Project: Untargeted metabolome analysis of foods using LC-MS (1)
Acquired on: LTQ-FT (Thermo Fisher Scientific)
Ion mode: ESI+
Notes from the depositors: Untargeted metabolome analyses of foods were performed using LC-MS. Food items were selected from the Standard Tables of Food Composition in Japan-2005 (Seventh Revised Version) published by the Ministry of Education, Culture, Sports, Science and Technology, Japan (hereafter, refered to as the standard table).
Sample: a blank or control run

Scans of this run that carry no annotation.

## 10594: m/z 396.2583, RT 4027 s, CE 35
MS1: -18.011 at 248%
m/z	378.291	379.188	386.850	252.091	139.097	171.109	355.333	161.191	153.168	209.266	351.106	338.708	308.041	145.101	350.303	284.314	334.145
I(rel)	100.0	21.9	14.9	13.0	7.3	4.9	4.8	4.5	4.4	3.9	3.5	3.2	2.7	2.6	2.4	2.3	2.1

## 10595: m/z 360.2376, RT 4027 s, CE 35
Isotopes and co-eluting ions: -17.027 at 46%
m/z	342.269	311.109	324.680	343.171	289.292	293.313	225.270	307.215	321.925	211.018	329.014	338.375	235.291	304.338	247.270	325.303	249.183	223.237
I(rel)	100.0	57.1	46.0	25.3	23.4	20.3	19.4	19.2	17.7	16.5	14.8	14.3	13.5	13.5	12.6	12.0	12.0	11.3

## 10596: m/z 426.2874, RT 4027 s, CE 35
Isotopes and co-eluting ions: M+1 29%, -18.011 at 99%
m/z	408.267	385.667	291.099	199.153	351.268	195.008	321.368	407.317	381.244	297.154	310.082	366.006	332.179	165.152	394.847	352.257	286.262	384.821
I(rel)	100.0	41.3	30.2	22.6	20.9	20.3	19.9	17.7	17.2	11.9	11.6	10.7	9.0	8.8	8.5	8.4	7.2	6.6

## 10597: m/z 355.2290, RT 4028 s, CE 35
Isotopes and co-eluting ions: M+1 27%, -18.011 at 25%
m/z	337.272	313.946	211.222	189.110	307.909
I(rel)	100.0	28.6	11.9	7.8	2.1

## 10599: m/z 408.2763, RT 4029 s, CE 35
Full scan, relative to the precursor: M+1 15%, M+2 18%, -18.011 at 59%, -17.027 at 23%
m/z	389.987	359.331	337.278	372.758	391.378	367.182	310.779	291.184	343.178	265.060	339.363	243.981	279.196	284.354	213.071	331.395	257.042	341.412
I(rel)	100.0	66.2	64.6	61.6	51.7	36.8	29.8	28.8	27.0	23.0	19.6	17.6	14.1	12.6	11.8	11.5	11.4	10.7

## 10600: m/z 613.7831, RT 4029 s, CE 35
m/z	356.753	439.289	353.406	577.274	596.358	500.980	499.193	556.140	574.909	452.650	493.143	548.472	595.553	525.705	553.290	521.886	585.829	329.151
I(rel)	100.0	99.3	91.0	90.7	85.9	85.8	85.6	80.9	77.7	74.1	65.7	48.5	44.9	42.9	41.3	36.3	23.5	16.6

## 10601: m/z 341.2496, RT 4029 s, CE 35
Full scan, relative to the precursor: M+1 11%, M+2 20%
m/z	323.214	247.165	135.145	305.271	108.990	299.247	245.089
I(rel)	100.0	5.7	3.4	3.2	2.7	2.4	2.2

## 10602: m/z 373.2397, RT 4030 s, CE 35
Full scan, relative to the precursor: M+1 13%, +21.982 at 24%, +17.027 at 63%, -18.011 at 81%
m/z	355.101	337.200	269.279	265.174	356.100	299.154	213.098	345.329	327.317	337.960	257.276	146.965	112.917	223.094	354.044	310.034	266.998	281.185
I(rel)	100.0	41.0	23.5	17.9	15.3	13.1	9.5	9.3	8.6	8.3	7.7	7.6	7.3	7.3	6.4	5.5	5.4	5.2

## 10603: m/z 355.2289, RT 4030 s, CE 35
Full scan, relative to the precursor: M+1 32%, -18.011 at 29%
m/z	337.162	313.878	261.277	315.121	331.659	211.205	186.875	327.385	309.354	135.127
I(rel)	100.0	17.1	4.4	3.0	2.9	2.7	2.5	2.4	2.4	2.4

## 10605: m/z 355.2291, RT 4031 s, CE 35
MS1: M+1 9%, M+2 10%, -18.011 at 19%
m/z	313.839	336.696	243.213	313.161	267.307	241.194	257.066	181.228	156.917	297.003	327.088	121.033	225.268	295.132	201.056	165.167	189.088	119.050
I(rel)	100.0	51.1	21.2	20.6	17.7	14.0	12.6	11.8	11.7	10.7	9.2	7.9	7.7	7.5	7.4	7.0	6.7	6.6

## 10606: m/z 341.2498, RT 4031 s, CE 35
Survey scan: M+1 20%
m/z	323.374	305.206	211.245	189.022
I(rel)	100.0	4.2	2.4	2.0

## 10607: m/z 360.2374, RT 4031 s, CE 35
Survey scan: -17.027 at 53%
m/z	207.138	325.108	293.346	342.163	165.047	343.245	330.872	175.118	148.898	329.098	289.348	166.989	301.114
I(rel)	100.0	77.9	77.4	75.2	73.9	60.6	45.8	44.2	41.7	34.3	30.1	23.5	21.3

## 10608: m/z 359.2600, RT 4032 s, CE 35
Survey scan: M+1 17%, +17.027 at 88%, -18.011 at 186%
m/z	341.246	323.218	265.334	226.991	247.037	294.891	313.241	350.375
I(rel)	100.0	12.9	9.2	4.5	3.3	2.7	2.7	2.2

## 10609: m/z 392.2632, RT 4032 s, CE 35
m/z	148.990	280.049	167.971	166.904	183.055	245.246	302.877	290.142	334.016	150.164	175.054	278.809	362.414	224.969	304.259	207.202	375.069	292.281
I(rel)	100.0	64.7	22.6	20.6	20.2	19.8	18.3	17.7	17.5	14.3	13.8	13.2	12.6	12.5	12.0	10.9	8.1	8.0

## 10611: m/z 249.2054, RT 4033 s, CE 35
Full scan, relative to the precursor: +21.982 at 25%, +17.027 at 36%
m/z	172.832	121.849	231.252	117.072
I(rel)	100.0	12.0	11.8	8.7

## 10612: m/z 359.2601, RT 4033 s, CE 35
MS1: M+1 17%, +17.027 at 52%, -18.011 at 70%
m/z	341.337	157.124	187.046	134.835	259.058	342.217	211.128
I(rel)	100.0	6.1	5.4	4.9	3.3	2.7	2.2

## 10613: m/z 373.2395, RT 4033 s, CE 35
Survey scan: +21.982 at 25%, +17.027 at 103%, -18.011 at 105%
m/z	355.395	337.393	281.314	299.172	327.369	283.060	229.082	243.151	365.290	172.934	230.996	167.006	338.119	328.103	279.222	109.145	309.180	345.724
I(rel)	100.0	25.6	15.1	9.9	9.5	8.5	8.1	7.9	7.6	7.6	7.3	7.2	7.0	6.3	6.1	5.7	5.7	5.5

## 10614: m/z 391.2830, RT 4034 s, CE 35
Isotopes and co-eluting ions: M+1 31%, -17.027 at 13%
m/z	148.920	357.122	343.321	229.018	374.282	237.005	264.186	187.241	226.894	149.941	235.237	157.172	151.024	279.287	204.119	197.209	272.328	145.145
I(rel)	100.0	64.6	53.2	46.3	40.1	33.6	29.2	26.9	23.1	22.7	19.5	15.7	11.2	11.2	10.4	9.5	8.0	7.9

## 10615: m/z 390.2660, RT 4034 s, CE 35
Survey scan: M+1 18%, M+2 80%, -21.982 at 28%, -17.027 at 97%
m/z	341.229	355.153	372.892	345.373	337.236	315.317	358.956	314.150	328.964	307.293	156.983	167.047	255.909	354.005	154.941
I(rel)	100.0	66.3	35.4	9.5	9.3	8.2	7.0	6.0	5.4	5.0	4.6	4.5	4.0	3.2	2.6

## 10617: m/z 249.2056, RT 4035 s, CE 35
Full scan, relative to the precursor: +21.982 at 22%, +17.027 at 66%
m/z	172.883	175.045	116.881	230.792	100.977	192.842	137.140
I(rel)	100.0	9.1	7.5	7.2	6.4	2.9	2.5

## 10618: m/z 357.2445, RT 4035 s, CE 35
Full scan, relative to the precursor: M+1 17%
m/z	341.250	251.257	247.298	323.288	123.074	237.820	253.170	150.807	227.053	111.064	186.104	322.651	267.228
I(rel)	100.0	7.1	6.6	6.2	5.2	4.6	4.0	2.9	2.4	2.3	2.3	2.2	2.1

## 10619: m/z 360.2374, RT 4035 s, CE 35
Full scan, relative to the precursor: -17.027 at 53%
m/z	342.252	325.068	324.250	197.041	273.223	144.856	140.911	289.337	164.966	345.324	193.172	169.044	225.080	151.160	239.260	347.715	233.189	271.094
I(rel)	100.0	52.2	26.6	20.5	20.4	15.6	14.6	14.3	13.7	12.6	12.4	11.9	11.7	11.2	10.8	9.8	9.3	9.1

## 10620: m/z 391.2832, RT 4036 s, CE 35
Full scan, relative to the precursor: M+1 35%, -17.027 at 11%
m/z	148.886	317.218	260.818	341.296	280.111	141.157	175.185	263.826
I(rel)	100.0	37.5	26.9	20.6	20.0	17.6	9.8	8.8

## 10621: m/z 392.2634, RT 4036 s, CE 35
m/z	149.068	374.376	280.070	166.994	343.125	260.953	206.220	133.165	278.769	149.979	360.285	351.048	356.931	261.786	375.337	329.372	243.286	361.087
I(rel)	100.0	59.8	47.9	46.4	39.7	32.0	29.3	25.4	24.3	20.8	17.8	17.4	17.4	13.8	12.0	11.7	11.7	10.8

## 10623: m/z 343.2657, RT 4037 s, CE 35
m/z	325.273	240.273
I(rel)	100.0	28.9

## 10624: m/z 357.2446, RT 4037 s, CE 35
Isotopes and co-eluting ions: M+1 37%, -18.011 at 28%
m/z	339.215	321.302
I(rel)	100.0	8.5

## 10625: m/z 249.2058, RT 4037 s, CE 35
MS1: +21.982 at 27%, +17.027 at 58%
m/z	173.082	231.013	114.934	175.050	116.872	100.988	137.067	221.181	193.103	149.095
I(rel)	100.0	20.2	18.2	14.7	11.8	6.9	4.9	3.3	3.3	2.0

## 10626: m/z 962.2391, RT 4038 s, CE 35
m/z	465.940	837.729
I(rel)	100.0	65.7

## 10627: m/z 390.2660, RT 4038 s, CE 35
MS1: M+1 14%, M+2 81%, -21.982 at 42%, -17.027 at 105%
m/z	341.330	355.121	373.199	372.296	359.020	327.309	260.976	381.152	362.294	171.215	211.081	255.998	259.245	227.277	243.982	276.103	212.977	121.053
I(rel)	100.0	88.3	65.1	37.3	28.1	14.2	12.3	10.6	10.4	9.2	7.1	6.9	6.7	5.8	4.9	4.0	3.9	3.7

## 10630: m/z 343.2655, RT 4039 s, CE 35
m/z	325.280	282.966	241.069	334.276	211.249
I(rel)	100.0	3.7	2.7	2.5	2.2

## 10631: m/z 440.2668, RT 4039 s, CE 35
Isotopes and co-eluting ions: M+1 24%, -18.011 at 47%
m/z	422.283	405.010	270.252	328.181	393.837	159.094	423.203	261.285	378.075	388.796	154.997	295.009	399.323	243.245	215.032	191.219	402.043	181.232
I(rel)	100.0	43.5	33.2	27.5	26.8	25.0	23.4	22.2	20.0	19.3	16.3	14.1	13.9	12.8	12.6	8.0	7.6	7.2

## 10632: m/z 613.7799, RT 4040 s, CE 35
m/z	539.476	589.991	357.431	557.285	399.343	509.550	538.753	485.730	501.836	499.420	287.094	343.278	335.195	478.481	595.708
I(rel)	100.0	60.9	34.0	32.4	30.9	18.7	18.1	17.9	15.0	13.8	11.7	9.9	8.4	7.6	6.8

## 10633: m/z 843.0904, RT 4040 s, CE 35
m/z	764.487	796.698	572.182
I(rel)	100.0	57.7	21.2

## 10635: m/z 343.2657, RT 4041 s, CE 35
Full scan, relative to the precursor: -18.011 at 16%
m/z	325.244	240.305	294.356
I(rel)	100.0	22.1	3.0

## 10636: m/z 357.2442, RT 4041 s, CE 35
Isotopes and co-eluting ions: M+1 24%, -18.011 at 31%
m/z	339.251	321.277	146.927
I(rel)	100.0	7.3	2.0

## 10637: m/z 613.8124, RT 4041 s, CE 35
m/z	578.077	596.350	595.344	567.180	541.453	425.463	553.208	604.719	453.302	577.111	598.680	471.746	571.091	530.382	437.052	313.022	217.133
I(rel)	100.0	49.3	41.7	29.4	25.9	25.0	24.2	22.9	16.2	15.5	15.1	12.8	10.8	8.5	8.4	7.7	7.4

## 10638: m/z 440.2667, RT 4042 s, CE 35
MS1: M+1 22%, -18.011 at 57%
m/z	422.407	423.367	404.213	393.861	366.159	353.236	405.215	356.230	228.867	195.185	305.063	253.108	431.102	370.806	239.056	285.122	202.888	421.466
I(rel)	100.0	45.9	27.0	21.7	20.5	20.5	17.3	16.1	14.1	12.5	12.4	11.9	11.5	10.6	10.5	9.1	9.0	8.5

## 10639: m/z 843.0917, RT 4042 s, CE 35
m/z	819.244	802.929	791.413	807.126	798.130	578.326	784.874
I(rel)	100.0	63.6	57.0	53.9	28.5	26.2	10.3

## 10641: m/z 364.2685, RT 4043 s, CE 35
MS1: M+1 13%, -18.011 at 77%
m/z	327.938	345.880	322.901	318.233	169.151	159.119	139.077	252.814	286.698	294.929	353.761	349.945	135.124	166.987	241.244	228.088	275.140	285.005
I(rel)	100.0	96.1	81.6	72.9	59.1	53.9	49.6	47.0	46.3	34.3	34.0	29.0	28.9	27.5	26.5	25.5	14.0	12.4

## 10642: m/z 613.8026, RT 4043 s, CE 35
m/z	596.382	595.204	478.230	419.151	597.298	605.202	528.465	363.449	586.034	483.391	467.321	567.425	349.889	421.699	554.863	441.078	569.101	566.749
I(rel)	100.0	73.1	44.8	34.6	29.2	26.2	24.2	21.6	20.3	17.1	15.1	14.9	12.9	12.3	11.7	9.7	8.6	7.7

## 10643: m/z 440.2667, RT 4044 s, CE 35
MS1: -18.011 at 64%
m/z	287.176	422.140	278.839	430.824	381.310	387.255	391.193	429.721	242.731	209.230	231.081	148.897	419.999	238.852	408.427	405.157	403.208	193.166
I(rel)	100.0	89.0	80.9	78.0	70.5	69.5	65.6	64.5	62.6	48.3	47.1	46.0	45.1	44.3	43.3	34.6	34.0	33.8

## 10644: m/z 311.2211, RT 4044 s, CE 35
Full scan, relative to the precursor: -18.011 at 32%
m/z	293.233	251.184	197.142	181.071	267.300	209.149	213.126	132.859	281.163	211.240
I(rel)	100.0	7.7	4.2	3.4	3.2	3.1	2.9	2.2	2.2	2.1

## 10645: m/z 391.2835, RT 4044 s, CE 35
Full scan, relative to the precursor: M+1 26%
m/z	148.939	374.160	280.034	166.998	388.407	259.941	192.968	357.019	150.014	279.131	168.987	168.043	383.030	254.809	343.246	261.309	120.939	215.242
I(rel)	100.0	44.7	42.9	42.8	25.0	24.8	21.3	20.9	19.8	16.0	15.1	14.6	14.1	13.9	11.5	11.3	10.3	9.8

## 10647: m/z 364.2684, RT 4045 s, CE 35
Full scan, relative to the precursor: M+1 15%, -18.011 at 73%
m/z	346.233	328.993	147.002	320.962	295.298	347.099	333.047	143.966	323.001	135.050	173.138	122.946	167.026	137.008	183.033	149.076	119.032	129.129
I(rel)	100.0	29.6	26.9	23.6	19.1	18.2	17.7	14.4	14.1	13.5	12.7	12.5	10.8	9.9	9.8	8.1	7.1	7.0

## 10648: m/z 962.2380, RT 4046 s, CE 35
m/z	933.969	905.922	764.914	678.207	877.847	355.406
I(rel)	100.0	60.2	41.5	31.2	28.1	18.7

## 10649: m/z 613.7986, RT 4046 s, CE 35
m/z	596.532	568.220	490.453	595.233	220.796	425.516
I(rel)	100.0	64.0	50.7	35.9	30.5	11.0

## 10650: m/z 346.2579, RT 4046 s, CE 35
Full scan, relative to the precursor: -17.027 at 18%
m/z	328.806	275.226	310.251	311.149	247.135	235.062	199.243	224.043	258.298	255.030	156.948	236.814	297.325	241.022	239.195	182.905	152.918	322.066
I(rel)	100.0	44.4	24.5	24.0	14.2	14.1	13.5	12.9	12.0	10.8	10.7	9.7	9.5	9.5	9.4	8.9	8.1	8.1

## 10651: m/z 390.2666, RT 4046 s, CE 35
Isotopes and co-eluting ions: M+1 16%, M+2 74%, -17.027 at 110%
m/z	341.303	355.305	359.105	354.704	373.200	381.091	291.321	327.303	278.187	290.108	258.231	322.734	346.303	160.986
I(rel)	100.0	51.5	20.1	20.0	16.8	8.2	3.8	3.5	2.9	2.7	2.5	2.4	2.1	2.0

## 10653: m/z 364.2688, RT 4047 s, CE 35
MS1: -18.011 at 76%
m/z	295.347	346.301	305.338	139.032	145.016	152.857	165.206	298.705
I(rel)	100.0	91.1	67.2	58.9	45.1	44.3	31.8	26.5

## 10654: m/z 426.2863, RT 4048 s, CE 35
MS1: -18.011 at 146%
m/z	408.330	409.174	387.763	384.362	417.771	366.343	134.992	389.272	379.365	242.106	267.249	285.195	254.059	333.133	381.248	383.330	374.033	407.458
I(rel)	100.0	45.6	28.5	28.0	26.3	25.4	21.5	21.2	20.6	18.7	16.9	15.5	11.5	10.8	9.9	8.9	7.0	6.3

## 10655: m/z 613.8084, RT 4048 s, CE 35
m/z	595.366	551.860	577.582	373.776	457.323	297.341	445.381	266.913	355.995	573.891	480.193	567.627	364.996
I(rel)	100.0	58.2	55.9	26.0	23.6	22.5	16.9	12.4	12.2	8.7	8.7	8.6	4.6

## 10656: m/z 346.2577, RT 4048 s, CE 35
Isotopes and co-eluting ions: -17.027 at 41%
m/z	275.087	328.249	143.891	267.279	176.948	249.069	219.192	181.185	329.205	257.062	179.195	154.934	314.835	264.820	252.863	175.081	217.247	168.865
I(rel)	100.0	50.2	38.1	21.5	21.1	16.0	15.0	14.5	14.4	13.5	13.0	12.8	11.2	8.5	6.5	5.0	5.0	4.5

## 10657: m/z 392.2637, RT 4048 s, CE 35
m/z	149.120	149.905	166.886	374.200	279.995	343.233	261.283	168.984	279.120	356.991	375.075	264.249	347.403	261.995	189.092	351.117	213.181	329.285
I(rel)	100.0	50.4	45.6	43.2	41.6	38.1	24.6	19.2	18.7	15.7	14.8	9.2	8.2	8.1	7.6	6.7	6.3	6.2

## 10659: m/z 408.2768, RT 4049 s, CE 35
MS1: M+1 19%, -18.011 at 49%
m/z	337.383	373.082	391.381	354.878	315.012	243.218	359.378	131.829	323.193	367.259	364.907	172.951	341.356	259.232	376.185	183.106	400.263	295.041
I(rel)	100.0	82.2	67.1	58.7	49.9	43.2	39.2	37.1	35.7	34.5	34.1	30.2	28.3	27.9	24.0	23.1	22.1	18.5

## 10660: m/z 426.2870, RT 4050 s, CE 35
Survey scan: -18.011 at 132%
m/z	408.205	409.100	244.901	390.095	140.859	327.304	352.797	295.986	263.079	302.923	332.385	207.264	223.192	252.162	313.841	343.062	241.934	308.205
I(rel)	100.0	53.2	33.4	24.9	23.3	19.1	17.6	14.3	14.3	14.1	12.8	11.1	10.1	9.6	9.6	8.0	7.9	7.6

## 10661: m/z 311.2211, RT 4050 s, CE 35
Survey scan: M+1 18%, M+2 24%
m/z	293.144	275.304	253.058	257.163	294.045	251.206	195.000	283.233	238.972	181.118	270.002
I(rel)	100.0	18.4	8.1	4.9	4.3	3.5	3.0	2.3	2.3	2.2	2.0

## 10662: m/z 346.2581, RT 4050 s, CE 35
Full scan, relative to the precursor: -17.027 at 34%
m/z	328.176	310.812	275.168	329.147	315.271	251.297	239.255	279.134	297.259	247.054	257.080	255.175	171.107	163.002	213.162	235.012	191.129	267.306
I(rel)	100.0	97.3	74.0	51.5	34.2	30.9	30.7	28.7	28.7	26.5	26.3	20.7	20.4	20.0	19.8	17.4	17.3	16.7

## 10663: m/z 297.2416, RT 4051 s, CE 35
m/z	279.117	239.294	261.160	276.004	253.117	221.077	111.132	237.185	181.198	288.205	225.285	211.037	256.172
I(rel)	100.0	7.6	6.4	4.8	4.1	3.5	3.1	2.7	2.6	2.6	2.3	2.1	2.1

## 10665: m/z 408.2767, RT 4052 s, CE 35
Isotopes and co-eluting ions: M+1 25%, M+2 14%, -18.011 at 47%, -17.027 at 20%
m/z	390.407	391.456	362.094	185.078	341.354	373.454	334.091	355.409	367.066	152.999	241.149	305.991	283.304	270.977	307.118	364.417	250.906	171.820
I(rel)	100.0	98.7	41.4	27.9	26.0	14.7	13.6	12.6	12.6	11.3	10.9	10.7	10.1	10.1	10.0	9.6	8.3	7.6

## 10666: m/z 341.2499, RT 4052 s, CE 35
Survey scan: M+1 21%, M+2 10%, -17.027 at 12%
m/z	323.299	305.170	177.024	169.100	205.120	191.131	299.920	201.196	122.877
I(rel)	100.0	8.2	6.4	3.7	3.7	3.6	3.5	2.4	2.4

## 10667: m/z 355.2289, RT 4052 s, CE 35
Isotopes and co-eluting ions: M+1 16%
m/z	337.223	313.908	319.020	261.170	285.313	178.023	295.113	293.698	268.094	335.007	203.132
I(rel)	100.0	30.8	9.5	7.8	4.3	4.1	3.7	3.0	2.9	2.4	2.4

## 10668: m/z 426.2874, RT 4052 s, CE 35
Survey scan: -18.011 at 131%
m/z	408.252	409.290	407.162	380.033	397.943	390.853	223.055	325.050	243.276	335.008	359.168	292.299	213.208	396.428	280.204	282.254	187.201	203.078
I(rel)	100.0	85.1	33.6	22.8	22.4	15.0	14.3	13.4	12.6	12.6	12.1	11.0	10.6	10.1	9.7	9.5	8.6	7.8

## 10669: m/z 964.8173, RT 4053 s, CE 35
m/z	315.141	949.504	891.052
I(rel)	100.0	53.1	37.3

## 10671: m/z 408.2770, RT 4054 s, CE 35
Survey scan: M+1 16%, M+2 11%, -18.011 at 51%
m/z	390.314	391.415	363.262	372.710	337.153	399.796	359.274	239.086	300.819
I(rel)	100.0	51.9	38.1	33.1	21.0	11.1	9.3	8.5	7.6

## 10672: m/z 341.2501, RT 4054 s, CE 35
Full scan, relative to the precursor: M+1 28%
m/z	323.340	247.125	227.118	299.373	123.141	305.013
I(rel)	100.0	3.3	3.0	2.8	2.7	2.3

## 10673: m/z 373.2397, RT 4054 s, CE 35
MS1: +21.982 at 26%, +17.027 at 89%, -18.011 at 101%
m/z	355.292	279.265	265.255	213.984	245.041	257.151	223.187	310.299	326.767	337.020	179.152	225.204	356.225	159.981	282.330	271.189	267.195	272.054
I(rel)	100.0	25.7	18.5	17.9	13.8	12.6	11.1	9.4	9.1	8.6	8.5	6.4	5.5	5.2	4.8	4.8	4.4	3.6

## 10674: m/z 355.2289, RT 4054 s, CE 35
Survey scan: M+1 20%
m/z	337.269	313.843	243.187	261.014	319.353	229.244	267.027	199.203
I(rel)	100.0	21.9	3.9	3.6	3.0	2.5	2.5	2.2

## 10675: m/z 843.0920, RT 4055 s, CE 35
m/z	516.703
I(rel)	100.0

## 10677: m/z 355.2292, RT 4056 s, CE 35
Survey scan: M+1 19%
m/z	337.355	313.801	261.246	308.890	268.051	334.712	267.324	312.355	238.970	193.032	331.384	225.213	202.897
I(rel)	100.0	14.2	6.3	6.1	5.0	3.5	2.8	2.7	2.7	2.7	2.6	2.5	2.3

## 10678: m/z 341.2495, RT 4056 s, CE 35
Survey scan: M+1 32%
m/z	323.321	247.156	132.988	120.923	135.090	146.906	256.247	215.195	305.374	233.149
I(rel)	100.0	5.7	4.6	4.2	3.5	3.4	3.1	2.8	2.8	2.7

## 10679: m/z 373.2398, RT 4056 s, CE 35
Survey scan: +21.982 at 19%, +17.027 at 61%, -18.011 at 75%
m/z	355.225	279.162	337.371	281.220	359.357	354.370	249.268	364.245	236.949	243.040	229.114	214.978	209.060	115.037	356.032	147.077	252.983	285.066
I(rel)	100.0	19.3	11.7	10.2	9.0	8.2	6.3	5.8	4.6	4.3	4.2	4.0	3.6	3.4	2.8	2.7	2.7	2.6

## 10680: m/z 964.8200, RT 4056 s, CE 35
m/z	941.653
I(rel)	100.0

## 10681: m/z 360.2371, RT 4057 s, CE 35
m/z	342.356	310.948	343.114	324.713	271.272	225.119	325.355	275.177	329.038	209.154	213.042	127.005	203.135	137.038	316.670	289.169	269.254	265.195
I(rel)	100.0	30.6	26.2	21.7	20.8	16.4	15.7	15.6	12.6	10.8	10.0	9.4	9.1	8.8	8.8	8.6	7.9	7.8

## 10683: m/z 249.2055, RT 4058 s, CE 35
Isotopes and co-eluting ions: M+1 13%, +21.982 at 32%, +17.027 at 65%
m/z	172.920	114.850	116.945	100.969	230.916	174.902	207.117	191.058	207.830
I(rel)	100.0	34.2	15.2	12.5	11.6	10.7	4.8	4.1	3.3
